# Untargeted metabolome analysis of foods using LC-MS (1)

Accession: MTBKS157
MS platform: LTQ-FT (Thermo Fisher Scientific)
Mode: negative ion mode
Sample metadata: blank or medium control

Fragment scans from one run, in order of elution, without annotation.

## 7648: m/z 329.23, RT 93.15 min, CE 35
[233.27, 25]|[249.27, 109]|[267.31, 68]|[271.40, 20]|[283.15, 24]|[293.30, 53]|[295.87, 21]|[297.18, 28]|[309.18, 33]|[311.27, 1000]|[313.39, 124]

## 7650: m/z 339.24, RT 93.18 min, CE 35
[183.03, 245]|[183.99, 41]|[239.10, 37]|[271.24, 164]|[293.02, 44]|[295.27, 111]|[321.21, 1000]|[322.21, 31]|[323.25, 127]|[339.26, 27]

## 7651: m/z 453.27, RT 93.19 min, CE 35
[200.80, 33]|[367.50, 31]|[391.54, 55]|[407.34, 1000]|[410.55, 23]|[414.91, 21]|[417.13, 33]|[425.09, 51]|[435.19, 149]

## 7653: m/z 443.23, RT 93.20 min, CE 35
[143.67, 40]|[160.79, 78]|[166.76, 59]|[179.02, 64]|[186.92, 69]|[201.00, 69]|[254.81, 47]|[257.35, 57]|[259.28, 57]|[261.37, 126]|[269.34, 88]|[277.39, 56]|[293.08, 105]|[295.39, 135]|[305.25, 56]|[335.37, 203]|[353.43, 373]|[355.16, 156]|[356.27, 42]|[369.31, 57]|[371.22, 121]|[375.07, 136]|[376.04, 143]|[383.64, 42]|[385.05, 145]|[387.27, 1000]|[388.85, 335]|[389.58, 109]|[390.37, 63]|[397.20, 433]|[398.28, 47]|[399.26, 441]|[407.38, 498]|[412.83, 65]|[424.48, 199]|[425.43, 477]

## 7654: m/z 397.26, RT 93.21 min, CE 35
[153.21, 49]|[166.79, 41]|[179.04, 61]|[183.24, 89]|[189.22, 49]|[210.85, 211]|[215.07, 97]|[249.39, 102]|[251.25, 109]|[267.19, 100]|[268.15, 92]|[285.38, 167]|[291.15, 68]|[293.30, 163]|[299.37, 76]|[311.39, 134]|[312.17, 62]|[313.45, 139]|[325.35, 221]|[329.42, 158]|[335.64, 167]|[339.42, 359]|[343.22, 577]|[350.25, 124]|[351.18, 325]|[351.87, 85]|[353.27, 747]|[355.25, 128]|[359.32, 134]|[361.16, 264]|[362.04, 153]|[363.16, 57]|[377.11, 41]|[379.23, 1000]|[381.11, 307]|[397.21, 53]

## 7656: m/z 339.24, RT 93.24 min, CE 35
[128.90, 21]|[170.03, 29]|[182.99, 309]|[183.99, 52]|[197.09, 53]|[223.34, 21]|[239.27, 22]|[245.39, 29]|[271.32, 219]|[275.17, 45]|[283.38, 22]|[293.21, 33]|[295.27, 83]|[303.14, 20]|[311.26, 45]|[321.31, 1000]|[323.33, 170]|[339.27, 44]

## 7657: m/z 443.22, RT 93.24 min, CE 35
[168.99, 73]|[175.87, 65]|[178.03, 47]|[179.19, 58]|[197.41, 56]|[211.45, 70]|[237.02, 47]|[242.89, 100]|[283.36, 66]|[285.05, 59]|[291.38, 67]|[293.17, 83]|[301.00, 46]|[317.49, 51]|[334.85, 86]|[337.25, 153]|[339.20, 54]|[353.18, 297]|[355.00, 61]|[381.23, 121]|[383.42, 68]|[387.37, 1000]|[388.64, 364]|[389.55, 393]|[397.26, 238]|[398.35, 166]|[399.40, 219]|[401.62, 89]|[403.28, 91]|[406.66, 68]|[407.27, 324]|[408.21, 100]|[413.37, 63]|[424.28, 78]|[425.40, 350]|[427.69, 48]

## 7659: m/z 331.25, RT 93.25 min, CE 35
[217.37, 27]|[225.08, 47]|[251.30, 589]|[257.18, 35]|[268.21, 177]|[269.17, 126]|[284.85, 144]|[287.21, 126]|[295.17, 245]|[297.20, 41]|[298.36, 93]|[303.26, 23]|[310.93, 50]|[312.67, 230]|[313.32, 1000]|[314.03, 33]

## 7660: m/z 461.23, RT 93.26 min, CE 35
[160.96, 165]|[194.11, 163]|[200.99, 217]|[209.93, 236]|[224.05, 122]|[230.05, 135]|[241.19, 264]|[257.22, 196]|[314.26, 131]|[317.13, 253]|[319.26, 179]|[321.21, 201]|[327.29, 282]|[335.22, 399]|[351.23, 189]|[355.17, 263]|[357.21, 168]|[365.22, 126]|[369.36, 292]|[371.00, 184]|[373.41, 660]|[393.03, 174]|[399.45, 932]|[401.63, 139]|[403.35, 406]|[404.47, 310]|[414.94, 140]|[416.47, 466]|[417.38, 1000]|[425.22, 264]|[431.82, 259]|[438.03, 126]|[442.73, 369]|[443.42, 993]|[444.49, 475]|[445.44, 773]

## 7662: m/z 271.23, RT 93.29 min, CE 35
[209.17, 21]|[225.33, 474]|[227.15, 62]|[235.21, 203]|[251.30, 29]|[253.17, 1000]|[255.18, 34]

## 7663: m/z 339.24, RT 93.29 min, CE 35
[170.01, 21]|[183.09, 357]|[183.93, 37]|[197.09, 41]|[211.05, 26]|[271.27, 151]|[275.24, 21]|[277.43, 29]|[281.01, 33]|[293.66, 24]|[295.00, 47]|[303.31, 26]|[311.25, 42]|[321.25, 1000]|[322.04, 62]|[323.35, 232]|[339.38, 61]

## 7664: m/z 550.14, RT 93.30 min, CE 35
[201.82, 189]|[219.89, 705]|[344.44, 39]|[451.41, 21]|[454.17, 1000]|[454.79, 25]|[460.04, 45]|[493.55, 40]|[496.11, 26]|[503.78, 20]|[504.53, 42]|[505.47, 39]|[506.44, 28]|[512.46, 21]|[513.17, 30]|[514.27, 373]|[531.21, 62]|[532.24, 66]|[534.53, 20]|[535.38, 42]

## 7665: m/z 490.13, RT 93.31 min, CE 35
[444.27, 37]|[452.13, 33]|[454.30, 1000]|[455.26, 41]|[472.19, 27]

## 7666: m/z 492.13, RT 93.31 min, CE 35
[451.52, 31]|[454.20, 592]|[455.47, 318]|[456.25, 1000]|[457.15, 32]|[473.34, 23]|[474.13, 48]|[475.27, 30]

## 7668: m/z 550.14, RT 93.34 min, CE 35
[201.83, 127]|[217.84, 27]|[219.87, 665]|[271.16, 24]|[324.18, 28]|[403.32, 20]|[454.26, 1000]|[459.78, 25]|[465.53, 36]|[475.92, 27]|[481.77, 47]|[486.73, 24]|[503.44, 31]|[505.35, 30]|[506.67, 40]|[512.10, 50]|[514.21, 238]|[517.56, 21]|[532.32, 72]|[535.44, 34]

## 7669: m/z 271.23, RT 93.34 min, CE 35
[225.30, 424]|[227.06, 90]|[235.26, 218]|[253.26, 1000]

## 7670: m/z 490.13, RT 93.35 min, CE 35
[443.27, 35]|[452.20, 36]|[454.21, 1000]|[472.22, 25]

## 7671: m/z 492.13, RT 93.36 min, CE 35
[419.28, 39]|[446.40, 21]|[448.45, 30]|[449.47, 33]|[454.21, 527]|[455.30, 395]|[456.31, 1000]|[457.28, 21]|[473.53, 35]|[474.35, 46]|[475.31, 39]

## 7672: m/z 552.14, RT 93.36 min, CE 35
[201.95, 76]|[203.83, 209]|[210.10, 28]|[219.85, 385]|[220.92, 123]|[221.94, 887]|[245.98, 53]|[271.28, 22]|[285.10, 38]|[331.14, 24]|[388.74, 28]|[402.90, 21]|[449.17, 27]|[454.04, 194]|[455.48, 369]|[456.34, 1000]|[462.35, 45]|[479.40, 29]|[484.48, 26]|[505.49, 87]|[506.27, 160]|[507.23, 202]|[508.53, 25]|[514.22, 186]|[515.10, 44]|[516.23, 242]|[533.30, 83]|[534.50, 94]|[535.31, 87]|[537.17, 37]

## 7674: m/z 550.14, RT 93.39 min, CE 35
[201.85, 230]|[219.92, 689]|[287.04, 21]|[453.35, 44]|[454.28, 1000]|[494.81, 51]|[503.55, 40]|[504.25, 48]|[505.50, 34]|[506.14, 33]|[512.29, 35]|[513.16, 35]|[514.33, 432]|[531.62, 65]|[532.44, 78]|[535.36, 37]|[536.69, 26]

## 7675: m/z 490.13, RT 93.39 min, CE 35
[452.23, 23]|[454.18, 1000]|[455.17, 43]

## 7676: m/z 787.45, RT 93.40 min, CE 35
[454.23, 95]|[455.31, 137]|[456.25, 1000]|[457.34, 336]|[699.56, 29]|[700.44, 26]|[740.31, 24]|[741.31, 22]|[748.63, 31]|[749.70, 68]|[750.49, 61]|[751.42, 94]|[769.06, 28]

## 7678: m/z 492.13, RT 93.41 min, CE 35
[447.38, 24]|[454.20, 420]|[455.23, 167]|[456.23, 1000]|[473.58, 23]|[474.56, 55]|[476.92, 21]

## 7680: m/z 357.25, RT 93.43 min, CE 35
[187.08, 48]|[199.17, 24]|[201.13, 21]|[229.18, 22]|[241.12, 26]|[243.19, 50]|[255.36, 51]|[257.31, 42]|[263.23, 25]|[283.56, 22]|[285.18, 65]|[297.24, 93]|[299.22, 22]|[313.13, 22]|[321.18, 35]|[323.29, 84]|[339.27, 1000]|[341.28, 175]

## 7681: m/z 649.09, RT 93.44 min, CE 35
[205.22, 26]|[209.08, 42]|[223.06, 140]|[225.11, 238]|[266.94, 52]|[283.12, 92]|[288.67, 40]|[296.51, 44]|[299.02, 224]|[311.58, 48]|[314.06, 35]|[352.64, 41]|[357.04, 269]|[373.06, 1000]|[377.35, 53]|[417.60, 85]|[432.68, 42]|[472.22, 44]|[499.23, 60]|[533.50, 37]|[548.16, 41]|[555.51, 75]|[577.39, 153]|[585.07, 41]|[587.49, 162]|[595.21, 74]|[596.98, 64]|[603.11, 351]|[604.84, 26]|[605.51, 134]|[612.11, 191]|[616.75, 50]|[626.71, 74]|[630.89, 256]|[633.42, 86]|[649.02, 96]

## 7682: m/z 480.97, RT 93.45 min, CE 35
[169.04, 756]|[171.11, 70]|[212.66, 134]|[217.04, 286]|[218.97, 333]|[226.14, 208]|[232.09, 110]|[239.18, 88]|[264.54, 160]|[281.12, 827]|[283.41, 124]|[297.36, 272]|[302.17, 84]|[331.14, 1000]|[332.43, 70]|[333.53, 250]|[353.46, 104]|[360.40, 68]|[367.46, 117]|[372.68, 77]|[395.01, 278]|[408.34, 66]|[412.64, 127]|[413.31, 218]|[420.04, 84]|[421.62, 67]|[422.86, 102]|[434.51, 456]|[435.39, 220]|[437.36, 273]|[444.20, 70]|[445.20, 546]|[462.40, 760]|[463.34, 691]|[464.78, 135]|[471.97, 165]

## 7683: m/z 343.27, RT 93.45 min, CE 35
[153.08, 21]|[283.17, 25]|[285.36, 37]|[288.10, 26]|[297.18, 74]|[299.01, 65]|[301.30, 34]|[311.36, 110]|[323.61, 27]|[325.31, 1000]|[327.14, 89]

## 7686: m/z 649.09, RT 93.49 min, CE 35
[205.08, 74]|[223.05, 112]|[225.02, 204]|[238.51, 46]|[267.20, 95]|[281.27, 21]|[282.81, 193]|[299.06, 717]|[313.21, 94]|[318.32, 28]|[319.20, 24]|[331.25, 48]|[357.22, 348]|[373.09, 1000]|[379.56, 28]|[446.84, 300]|[489.46, 23]|[501.58, 65]|[523.04, 34]|[539.36, 110]|[559.53, 57]|[560.92, 48]|[575.19, 79]|[584.28, 44]|[591.30, 88]|[594.50, 29]|[595.40, 85]|[602.95, 239]|[605.34, 47]|[606.37, 31]|[627.94, 22]|[630.73, 214]|[633.98, 34]|[644.48, 140]|[648.95, 60]

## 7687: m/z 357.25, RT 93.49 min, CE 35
[170.92, 21]|[173.12, 36]|[185.01, 32]|[187.06, 23]|[201.14, 30]|[215.17, 48]|[228.98, 43]|[243.18, 37]|[245.38, 20]|[257.28, 52]|[263.19, 25]|[271.26, 34]|[285.35, 91]|[297.26, 96]|[299.37, 69]|[301.04, 23]|[313.14, 27]|[323.17, 28]|[325.24, 22]|[338.79, 41]|[339.39, 1000]|[341.18, 281]

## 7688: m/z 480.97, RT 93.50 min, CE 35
[151.23, 84]|[155.05, 53]|[166.73, 58]|[168.99, 489]|[206.13, 58]|[219.08, 229]|[219.99, 87]|[231.03, 229]|[268.06, 114]|[281.03, 1000]|[297.03, 61]|[331.11, 561]|[333.20, 108]|[336.13, 69]|[340.98, 64]|[361.26, 134]|[365.11, 73]|[373.39, 66]|[409.44, 61]|[411.97, 162]|[422.32, 128]|[423.58, 63]|[434.08, 210]|[435.50, 499]|[436.51, 212]|[437.44, 134]|[439.06, 181]|[444.26, 212]|[445.19, 256]|[462.19, 485]|[462.84, 59]|[463.48, 919]|[464.17, 138]|[465.22, 66]|[476.13, 58]|[477.34, 168]

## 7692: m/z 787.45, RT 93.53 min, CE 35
[442.29, 27]|[454.25, 90]|[455.31, 125]|[456.25, 1000]|[457.17, 370]|[699.47, 49]|[700.67, 26]|[748.54, 74]|[749.62, 53]|[750.66, 95]|[751.54, 68]

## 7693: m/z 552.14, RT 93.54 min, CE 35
[201.75, 40]|[202.83, 36]|[203.83, 232]|[219.95, 187]|[221.24, 106]|[221.91, 968]|[309.12, 38]|[454.16, 118]|[455.33, 457]|[456.22, 1000]|[462.03, 24]|[479.30, 35]|[490.64, 44]|[491.51, 40]|[506.14, 174]|[507.32, 202]|[508.02, 55]|[514.22, 113]|[515.08, 85]|[516.29, 209]|[523.99, 27]|[533.38, 145]|[534.32, 43]|[537.38, 49]|[542.37, 35]

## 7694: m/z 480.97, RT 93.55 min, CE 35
[166.94, 122]|[168.86, 874]|[181.99, 104]|[211.02, 71]|[212.93, 183]|[219.06, 231]|[254.78, 200]|[268.94, 126]|[276.97, 84]|[281.02, 1000]|[281.90, 109]|[311.34, 67]|[318.34, 229]|[328.15, 70]|[331.15, 943]|[359.18, 80]|[367.25, 93]|[378.01, 78]|[403.91, 150]|[413.11, 197]|[418.02, 73]|[419.38, 82]|[434.20, 434]|[435.15, 430]|[436.24, 148]|[437.15, 663]|[438.97, 86]|[440.82, 93]|[443.10, 115]|[444.62, 239]|[449.54, 144]|[461.48, 341]|[462.30, 478]|[463.17, 935]|[478.07, 394]|[479.39, 233]

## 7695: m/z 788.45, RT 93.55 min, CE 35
[340.41, 25]|[419.32, 40]|[441.31, 23]|[442.15, 35]|[454.29, 60]|[455.21, 126]|[456.27, 910]|[457.23, 932]|[458.28, 1000]|[486.19, 22]|[684.51, 25]|[700.93, 62]|[701.72, 28]|[716.52, 25]|[727.81, 21]|[741.41, 23]|[742.41, 191]|[744.26, 33]|[749.63, 54]|[750.61, 227]|[751.65, 163]|[752.71, 92]|[760.69, 33]|[768.95, 21]|[769.68, 42]|[770.49, 32]

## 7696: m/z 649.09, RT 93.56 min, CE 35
[209.17, 76]|[222.82, 261]|[225.08, 176]|[239.09, 93]|[266.84, 76]|[271.85, 91]|[283.05, 139]|[299.02, 771]|[312.57, 94]|[357.03, 560]|[373.13, 1000]|[384.32, 181]|[422.85, 85]|[503.28, 132]|[513.33, 184]|[524.40, 76]|[545.56, 112]|[553.47, 75]|[563.42, 102]|[569.54, 117]|[579.91, 106]|[586.70, 127]|[591.26, 78]|[594.50, 89]|[601.09, 86]|[602.23, 221]|[603.23, 530]|[605.35, 145]|[610.42, 410]|[612.39, 458]|[613.32, 244]|[622.86, 80]|[630.23, 362]|[631.33, 394]|[632.84, 104]|[639.70, 117]

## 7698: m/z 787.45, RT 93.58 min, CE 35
[292.48, 22]|[419.47, 38]|[441.38, 71]|[454.26, 119]|[455.31, 99]|[456.24, 1000]|[457.29, 532]|[643.21, 30]|[699.28, 122]|[700.55, 45]|[708.86, 33]|[715.63, 28]|[749.50, 104]|[750.63, 72]|[751.36, 26]

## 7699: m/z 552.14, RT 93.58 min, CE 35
[179.94, 34]|[200.16, 22]|[201.95, 25]|[202.86, 75]|[203.93, 237]|[219.87, 196]|[221.81, 708]|[297.25, 33]|[323.90, 21]|[344.88, 29]|[395.86, 38]|[403.22, 49]|[432.67, 31]|[439.07, 30]|[454.49, 130]|[455.63, 260]|[456.33, 1000]|[471.06, 63]|[477.27, 87]|[479.34, 73]|[480.28, 20]|[493.32, 115]|[494.29, 37]|[505.72, 100]|[506.41, 138]|[507.44, 145]|[508.42, 57]|[514.10, 106]|[515.59, 262]|[516.31, 258]|[519.23, 20]|[523.86, 80]|[533.48, 162]|[534.33, 112]|[535.25, 97]|[537.05, 24]

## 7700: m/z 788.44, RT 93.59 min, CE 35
[319.46, 46]|[399.33, 40]|[405.60, 29]|[419.48, 44]|[434.27, 35]|[443.11, 140]|[455.15, 148]|[456.10, 487]|[457.11, 820]|[458.23, 1000]|[459.65, 30]|[466.55, 124]|[492.31, 33]|[493.42, 33]|[505.63, 49]|[537.32, 45]|[584.70, 29]|[679.49, 39]|[681.00, 37]|[695.18, 31]|[700.43, 319]|[701.49, 458]|[714.15, 54]|[741.52, 92]|[742.62, 184]|[744.61, 143]|[749.77, 119]|[750.74, 83]|[751.74, 53]|[752.43, 29]|[756.10, 33]|[764.78, 71]|[769.88, 207]|[771.60, 36]|[773.67, 31]|[788.55, 51]

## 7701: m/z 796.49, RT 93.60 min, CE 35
[341.93, 108]|[383.36, 73]|[454.25, 1000]|[466.07, 164]|[466.87, 52]|[468.18, 631]|[496.44, 36]|[497.42, 107]|[499.02, 190]|[527.74, 64]|[589.15, 44]|[597.41, 33]|[613.31, 151]|[638.44, 87]|[662.18, 64]|[668.67, 40]|[696.69, 87]|[701.54, 256]|[702.20, 201]|[727.42, 248]|[729.52, 48]|[737.82, 71]|[742.54, 115]|[751.37, 221]|[752.37, 48]|[762.47, 855]|[771.42, 96]|[779.69, 163]|[780.36, 210]|[784.37, 64]

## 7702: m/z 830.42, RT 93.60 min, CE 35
[257.66, 85]|[259.36, 110]|[363.25, 363]|[400.76, 295]|[454.05, 191]|[460.64, 76]|[480.94, 342]|[498.44, 63]|[499.22, 130]|[500.16, 483]|[513.48, 89]|[531.27, 255]|[558.04, 123]|[560.56, 125]|[570.36, 84]|[588.31, 337]|[718.96, 211]|[743.54, 697]|[748.91, 270]|[766.18, 103]|[783.53, 279]|[784.45, 366]|[786.04, 218]|[792.40, 648]|[793.81, 1000]|[794.44, 374]|[812.01, 402]|[812.67, 63]|[830.56, 482]
